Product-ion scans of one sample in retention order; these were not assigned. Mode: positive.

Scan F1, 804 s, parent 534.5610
strong (>30%): 296.3287 531.3874 534.5616
medium (5-30%): 268.2967 297.3315 532.3904
weak (<5%): 239.2329 254.2810 256.2604 280.2611 298.2711 363.7878 531.3502 532.5469

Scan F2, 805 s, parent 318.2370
strong (>30%): 183.9961 185.0299 199.0458 212.0531 255.2296 269.1245 297.1577 310.1825 315.1765 318.2376
medium (5-30%): 157.9845 170.0070 171.0134 172.0218 174.0010 182.0210 185.9925 198.0116 198.0381 226.0686 311.1733 315.2147

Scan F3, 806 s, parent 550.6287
strong (>30%): 268.2969 506.5299 507.5333 550.6294
medium (5-30%): 269.3005 508.5356

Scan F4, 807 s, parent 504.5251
strong (>30%): 266.2812 268.2968
medium (5-30%): 239.2330 256.2600 267.2845 269.3002
weak (<5%): 264.2655

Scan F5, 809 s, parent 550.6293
strong (>30%): 268.2968 506.5299 507.5336 550.6288
medium (5-30%): 269.3000 547.3798
weak (<5%): 508.5360

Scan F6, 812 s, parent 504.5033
strong (>30%): 266.2812 268.2969
medium (5-30%): 239.2329 256.2602 267.2846 269.3004
weak (<5%): 501.3766

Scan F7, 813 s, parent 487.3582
strong (>30%): 487.3608
medium (5-30%): 485.3457
weak (<5%): 173.0054 177.1067 210.1048 247.2033 254.2787 270.2433 291.2295 311.1638 315.1607 318.2377 320.2552 387.1989 403.2106 483.3706 483.5069 484.3698 484.5075 485.2361 485.3080 485.3811

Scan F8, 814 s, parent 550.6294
strong (>30%): 550.6290
medium (5-30%): 268.2967 506.5294 507.5331
weak (<5%): 133.0804 177.1066 266.2803 269.3008 327.1999 504.5127 508.5370 546.4053 547.3727

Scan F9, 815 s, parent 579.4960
strong (>30%): 575.4138 576.4170 579.4969
medium (5-30%): 133.0801 177.1063 282.2764 296.2553 298.3082 311.2923 371.2266 577.3746 577.4175
weak (<5%): 122.0915 185.1485 283.2602

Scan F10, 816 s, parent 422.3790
strong (>30%): 130.1539 133.0799 158.0057 170.0056 184.0220 256.2607 336.1968 354.2066 419.2750
medium (5-30%): 155.9906 158.1483 168.0051 184.1637 186.1796 195.1176 227.1980 239.1440 334.1796 340.3186 352.1910 353.1761 420.2811

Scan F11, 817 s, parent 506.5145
strong (>30%): 266.2813 268.2969
medium (5-30%): 239.2332 256.2603 267.2847 269.3003 504.5144

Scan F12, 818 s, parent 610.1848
strong (>30%): 221.0798 281.0485 318.2381 355.0685 356.0691 606.4283
medium (5-30%): 133.0798 147.0601 177.1066 266.9966 267.9980 283.2609 285.0076 299.0595 310.1810 319.2425 357.0660 400.9835 415.0358 578.4593 607.4267 607.5276

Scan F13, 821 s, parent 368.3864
strong (>30%): 256.2602 368.3871
medium (5-30%): 257.2631 283.2599 320.2532 324.3242
weak (<5%): 176.1382 200.1962 244.1529 280.1492 284.2638 321.2574 325.3266

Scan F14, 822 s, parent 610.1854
strong (>30%): 221.0803 318.2379 355.0683 356.0693
medium (5-30%): 133.0803 147.0598 177.1070 222.0806 239.0913 266.9964 281.0486 282.0489 283.2602 285.0075 299.0603 319.2412 357.0668 400.9836 401.9834 415.0362 606.4285 607.4279

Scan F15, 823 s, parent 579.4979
strong (>30%): 575.4138 579.4970
medium (5-30%): 576.4177 577.3773 577.4150
weak (<5%): 124.0810 133.0802 177.1070 199.1645 284.2640 298.3065

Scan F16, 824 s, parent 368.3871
strong (>30%): 256.2600 368.3873
medium (5-30%): 283.2606 320.2537 321.2565 324.3242 325.3267
weak (<5%): 176.1380 180.0937 194.1107 244.1522 257.2640 280.1489 284.2644 311.1654 339.1946 365.2485 366.2612

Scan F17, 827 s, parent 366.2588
strong (>30%): 256.2603 318.2376 320.2533 324.3242
medium (5-30%): 130.1547 170.9899 176.1390 194.1107 206.1101 244.1532 257.2636 280.1498 309.1472 319.2422 321.2578 325.3269 339.1946 357.2082 364.2090 364.2449 366.2605
weak (<5%): 170.0078

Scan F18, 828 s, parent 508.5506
strong (>30%): 268.2968 506.5297
medium (5-30%): 239.2331 256.2602 266.2812 267.2844 269.3002 508.5435

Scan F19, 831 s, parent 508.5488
strong (>30%): 268.2968 506.5299 508.5443
medium (5-30%): 239.2330 256.2601 266.2812 267.2846 269.3004

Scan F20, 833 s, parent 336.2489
strong (>30%): 206.1096 220.1263 334.2318 336.2479
medium (5-30%): 150.1218 154.1178 170.0058 178.1545 194.1082 212.1394 215.0302 221.1297 240.2652 261.2192 279.2280 280.2606 296.3271 332.2123 332.3282 333.2146 333.3127 333.3366

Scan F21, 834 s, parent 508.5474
strong (>30%): 268.2969 506.5300 508.5447
medium (5-30%): 239.2331 256.2602 266.2813 267.2846 269.3003
weak (<5%): 505.5179

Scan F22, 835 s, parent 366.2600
strong (>30%): 318.2380 320.2542 324.3244
medium (5-30%): 176.1384 180.0935 194.1109 206.1114 210.1065 222.1065 244.1532 256.2599 280.1489 319.2414 321.2566 322.1969 325.3279 363.1613 363.1994 364.2450 366.2587
weak (<5%): 217.0307 245.1568

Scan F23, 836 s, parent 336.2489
strong (>30%): 206.1112 220.1268 240.2650 334.2334 336.2502
medium (5-30%): 178.1542 194.1096 215.0302 215.1224 221.1302 227.1964 241.2672 280.2601 292.2191 296.2915 296.3280 297.2873 332.2149 332.3290 333.1481 333.1865 333.3226

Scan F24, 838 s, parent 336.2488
strong (>30%): 206.1103 220.1265 240.2646 334.2328 336.2480
medium (5-30%): 178.1544 215.0297 221.1302 232.0869 241.2677 280.2621 292.2211 295.2725 296.3287 297.2877 332.2149 332.3289 333.1499 333.1867 333.2189 333.3149 334.2715

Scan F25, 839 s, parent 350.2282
strong (>30%): 194.1110 206.1105 215.0303 234.1063 236.1222 248.1222 251.0309 276.1528 304.1854 307.3073 347.3295 348.2114 350.2292
medium (5-30%): 218.0714 220.1270 222.1051 246.1425 262.1387 290.1682 305.2927 347.1651 347.2039

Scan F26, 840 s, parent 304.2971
strong (>30%): 212.2328
medium (5-30%): 150.1234 213.2362 304.2974

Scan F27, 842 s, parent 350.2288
strong (>30%): 154.1168 194.1105 206.1113 215.0314 218.0725 220.1262 222.1047 232.0885 236.1218 248.1225 262.1386 305.2921 307.3091 347.2037 347.3292 348.2877 350.2292
medium (5-30%): 251.0312 276.1542 279.0901 308.3106 347.1571

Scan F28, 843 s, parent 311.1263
strong (>30%): 205.0350 215.0306 217.0293
medium (5-30%): 187.0236 207.0332 216.0344 255.2290 268.2613 268.2971 309.1361 311.1266
weak (<5%): 206.0378 302.0687 309.3230

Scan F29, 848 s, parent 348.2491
strong (>30%): 137.1013 194.1107 217.8568 222.1073 234.1049 236.1211 248.1227 276.1548 283.2603 345.1880
medium (5-30%): 206.1110 220.1268 232.0870 232.1254 233.1725 234.1425 284.2627 290.1706 302.2455 304.1852 345.2296 346.3453

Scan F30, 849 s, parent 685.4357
strong (>30%): 685.4376
medium (5-30%): 233.1719 318.2386 366.2598 371.1611 496.2692 552.3330 553.3374 608.3946
weak (<5%): 137.1008 194.1100 283.2609 334.2342 336.2499 341.0162 355.0680 495.2662 497.2717 551.3287 605.4264 609.3977 683.3792

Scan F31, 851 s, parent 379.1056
strong (>30%): 137.1014
medium (5-30%): 138.1046 190.0811 332.2178 336.2484
weak (<5%): 153.0966 190.1537

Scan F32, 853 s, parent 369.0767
strong (>30%): 137.1012 324.3239
medium (5-30%): 138.1042 153.0966 194.1104 256.2611 268.2618 280.1490 283.2606 284.2640 308.2920 320.2536 321.2568 325.3274
weak (<5%): 311.2909

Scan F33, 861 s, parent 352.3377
strong (>30%): 168.8632 172.8562 185.8885 254.8661 255.8646 272.8751 349.1833
medium (5-30%): 137.1008 164.8670 170.1127 194.1094 196.8607 200.8627 201.8578 202.8657 214.8696 217.8559 221.8510 236.8286 242.8423 258.8596 295.2725

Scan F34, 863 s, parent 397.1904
strong (>30%): 141.9527 195.1178 310.1571 312.8091 313.1637 314.8077 335.1883
medium (5-30%): 169.9969 177.1066 184.0129 266.1656 283.8679 296.2923 314.1686 316.8051 322.9115 330.8231 331.1754 332.8222 333.1770 336.1928 393.2092

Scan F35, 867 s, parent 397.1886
strong (>30%): 153.9893 155.9808 159.9629 190.8664 200.8611 218.8639 224.8275 225.0401 230.8633 248.8287 270.7840 278.2424 295.2717 296.2927 296.7619 318.7908
medium (5-30%): 141.9529 141.9661 154.9971 202.8674 221.8677 253.9923

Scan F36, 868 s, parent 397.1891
strong (>30%): 141.9519 172.8568 182.0167 184.0136 185.8862 190.8671 200.8636 214.8925 216.8465 218.8625 225.0531 230.8635 242.7954 248.8745 253.9943 258.8597 295.2713
medium (5-30%): 184.8572 202.8644 212.8642 221.8649 296.7602

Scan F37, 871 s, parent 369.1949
strong (>30%): 149.9348 155.9814 172.8571 185.8878 192.9567 200.8619 202.8681 206.8297 210.0052 214.8008 214.8687 232.8772 235.8335 236.8533 241.8289 244.7890 248.8291 253.9934 255.8296 268.2600 269.2659 324.3271

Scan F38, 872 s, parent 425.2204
strong (>30%): 133.0432 233.1724 310.1560
medium (5-30%): 137.1012 141.9535 169.9965 213.8858 221.8476 230.8864 239.1442 266.1654 266.8642 268.1091 277.8587 292.8744 293.8933 309.8896 310.8861 335.1548 336.1844 346.1581 382.0796

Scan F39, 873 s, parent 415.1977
strong (>30%): 246.8587 271.1514
medium (5-30%): 244.8627 262.8505 272.0548 280.8629 299.8496 302.8524 303.8316 303.8834 309.1721 310.1539 331.8164 337.7887 337.8292 338.1898 348.8269 367.9316 370.1962 377.8417 397.2923 413.2676

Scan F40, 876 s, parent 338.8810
strong (>30%): 158.9554 240.2285 246.8819 255.8297 257.8265 258.8594 273.8405 283.8662 292.8753 301.8362 325.2900
medium (5-30%): 236.8305 248.8291 248.8553 275.8845 276.8706 282.2767 282.8273 296.2562 310.8900 336.1958 337.2549

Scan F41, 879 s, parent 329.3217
strong (>30%): 244.7939 245.8027 246.8577 262.8034
medium (5-30%): 172.8569 182.8354 197.0443 202.8677 227.1949 243.8019 244.8638 245.2221 246.7895 247.7989 247.8578 248.8539 254.8660 264.8000 265.8094 272.8768 275.8080 285.8209

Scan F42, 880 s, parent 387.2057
strong (>30%): 149.0173 275.8875 310.1566 314.8662 371.2267
medium (5-30%): 167.0299 174.9634 184.0147 213.8847 218.8628 241.1769 242.0445 255.0508 284.8579 293.8532 300.8378 301.8606 307.8064 325.8140 330.8509 360.8633 372.2273

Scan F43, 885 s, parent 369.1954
strong (>30%): 184.0124 198.0288 212.0463 215.9727 226.0622 227.1238 240.0768 253.9941 260.8739 268.1075 275.8861 282.8604 283.8673 284.8574 293.8949 300.8716 311.8627 328.0688 328.8537 347.8163
medium (5-30%): 213.8824 329.8061

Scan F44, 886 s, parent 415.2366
strong (>30%): 162.8286 167.9375 169.0104 169.9963 172.8547 178.9973 188.0072 190.8676 200.8661 201.8583 203.8601 221.8662 242.7943 242.8513 255.0947 255.8272 268.8062 271.7958 281.2032 292.8182 294.8370 297.1977

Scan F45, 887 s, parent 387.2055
strong (>30%): 149.0175 201.9351 275.8862 301.8358 310.1554 346.0364 371.2256
medium (5-30%): 230.9380 258.8330 260.8970 266.1667 273.8374 283.8528 285.8647 288.9496 296.8898 309.9360 321.8964 324.8518 347.8141 383.3117 385.3412

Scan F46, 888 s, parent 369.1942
strong (>30%): 129.0493 215.9716 226.0606 227.1230 240.0768 253.9953 275.8837 309.8639 311.8630
medium (5-30%): 212.0464 254.0924 255.8279 259.8885 265.8580 277.0120 279.8278 283.8676 291.8057 327.2072 328.8486 329.8086 348.1611

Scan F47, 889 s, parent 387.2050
strong (>30%): 149.0172 275.8850 328.8527
medium (5-30%): 129.0484 167.0282 172.8548 173.9801 230.9372 233.9808 266.1655 274.8588 283.8696 293.8509 305.8097 307.8104 310.1571 327.1546 328.1625 329.8167 335.1875 346.0359 372.2277

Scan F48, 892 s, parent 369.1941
strong (>30%): 113.9571 185.8886 190.8670 191.8289 200.8611 203.8980 210.0019 212.8635 214.8666 244.7893 247.8080 253.9953 272.7942
medium (5-30%): 165.9411 169.9955 173.8627 184.0125 208.8743 223.9140 229.8467 231.8940 251.9976

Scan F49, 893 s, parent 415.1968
strong (>30%): 196.0126 212.0459 213.0465 227.0629 246.8581 271.1521 303.8791 310.1563 329.1683 336.1771 340.2437 388.2116 397.2899
medium (5-30%): 262.8574 276.8906 304.8246 329.8082 358.2527 372.1777 373.7687 392.1159 413.2635

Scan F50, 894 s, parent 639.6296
strong (>30%): 639.6298
medium (5-30%): 311.3091 329.3205 507.3162 605.4268
weak (<5%): 312.3120 330.3242 331.3270 335.1879 371.3127 387.3096 400.1488 405.3315 468.8364 508.3212 509.3157 537.7980 568.7191 579.6905 606.4308 607.4282 623.4389

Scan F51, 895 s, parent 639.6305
strong (>30%): 119.0295 133.0445 259.2411 281.2616 311.3124 312.3138 329.3212 330.3248 331.3004 335.7955 336.8051 639.6277
medium (5-30%): 134.0443 171.1507 194.9908 241.2330 262.0296 273.9219 300.0238 310.1510 318.1261 418.6940

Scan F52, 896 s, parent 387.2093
strong (>30%): 149.0181 371.2267
medium (5-30%): 133.9196 147.0594 167.0281 191.9115 222.8487 230.9351 254.0914 269.8909 274.9283 283.8711 300.8654 310.1550 324.8959 335.1900 346.0337 347.8316 350.9380 369.1957 383.3112 385.3438

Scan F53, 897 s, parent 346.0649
strong (>30%): 217.9508 227.1968 234.8589 252.8691 275.8854 301.8341 325.2883
medium (5-30%): 172.8574 196.8808 218.8614 239.2337 255.8264 257.8262 260.8742 261.0155 265.8562 282.2781 293.8637 303.8310 313.2721 324.8573 327.1997

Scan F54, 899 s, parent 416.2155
strong (>30%): 271.1503 416.2177
medium (5-30%): 149.0176 159.9638 203.8599 204.1203 227.1234 250.8542 262.8524 281.8723 301.8482 303.8799 310.1561 311.1600 328.1693 335.1912 336.8052 338.1857 372.2029 373.1911 413.2618 414.2211

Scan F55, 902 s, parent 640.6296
strong (>30%): 119.0284 133.0439 311.3111 329.3208
medium (5-30%): 127.0879 150.9288 178.9968 209.0025 213.1984 259.2437 282.2750 309.2947 310.1580 312.3145 313.2913 363.7872 381.8777 387.3102 400.8357 425.7861 507.3187 605.4318

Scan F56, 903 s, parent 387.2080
strong (>30%): 149.0176
medium (5-30%): 129.0489 147.0593 160.9820 167.0295 173.9798 201.8626 233.9018 243.1929 278.9019 284.8801 303.8321 305.0364 307.8013 308.8506 309.7683 310.1567 318.8363 322.0460 326.8919 331.8626 346.1817

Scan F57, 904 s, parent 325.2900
strong (>30%): 162.8280 165.8331 172.8572 180.8390 190.8347 190.8665 200.8622 216.7963 225.8033 235.8330 279.0918
medium (5-30%): 158.9567 159.9516 168.0162 199.7943 208.8783 210.8846 218.8405 218.9839 265.8450 270.2759 276.8219

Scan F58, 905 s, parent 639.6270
strong (>30%): 639.6305
medium (5-30%): 329.3208 507.3173 605.4288
weak (<5%): 299.9269 311.3102 371.3126 388.3095 403.3487 405.3226 508.3219 509.3202 513.7408 523.1384 536.0931 546.4057 548.8791 554.0165 558.7345 597.8300 606.4312 624.9070

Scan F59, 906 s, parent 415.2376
strong (>30%): 149.0190 172.8553 190.8685 200.8650 205.8574 222.8494 224.0325 228.8853 240.0773 242.8354 245.8036 246.8588 247.8661 257.8221 264.8267 281.2024 282.8165 311.1611 337.8142 360.7546 372.1756 379.8325

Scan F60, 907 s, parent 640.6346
strong (>30%): 640.6331
medium (5-30%): 311.3093 312.3142 329.3192 507.3159 508.3172 605.4260
weak (<5%): 133.0441 194.1080 211.1406 321.1628 330.3264 340.1895 353.8119 371.3163 372.3141 416.9271 508.7117 553.7172 606.4272 607.4247 639.0448

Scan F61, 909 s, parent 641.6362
strong (>30%): 311.3106 329.3210
medium (5-30%): 125.1271 133.0432 149.0378 171.1503 210.9872 227.2150 273.2646 284.9557 309.1428 309.2918 312.3144 314.2953 318.7865 330.3274 331.3001 371.7466 398.8429 510.0916 606.4328 639.6275

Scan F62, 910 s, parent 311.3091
strong (>30%): 158.9905 159.9511 164.8243 164.8671 172.8549 185.8885 200.8605 223.8704 226.8238 237.8758
medium (5-30%): 150.9932 168.8634 169.8712 173.8674 175.8359 179.0077 186.8732 198.8500 210.8746 231.8669 233.8802 256.2635

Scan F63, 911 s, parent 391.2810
strong (>30%): 149.0175
medium (5-30%): 133.9194 150.0208 159.9760 162.9616 166.9401 168.9901 172.8566 190.8680 200.8633 215.8664 215.8817 218.8634 219.9200 243.8245 249.8609 251.0705 263.8612 266.8727 267.0743 309.1554 311.1653

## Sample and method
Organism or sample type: Aspergillus niger
Instrument: impact II
Study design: Aspergillus niger ATCC 1015 was grown in three different media (YPD, AF6 and EG:JM) to compare its metabolite profiles.
Strain: ATCC 1015
Medium: EG:JM
Study: Aspergillus niger ATCC 1015 in different media
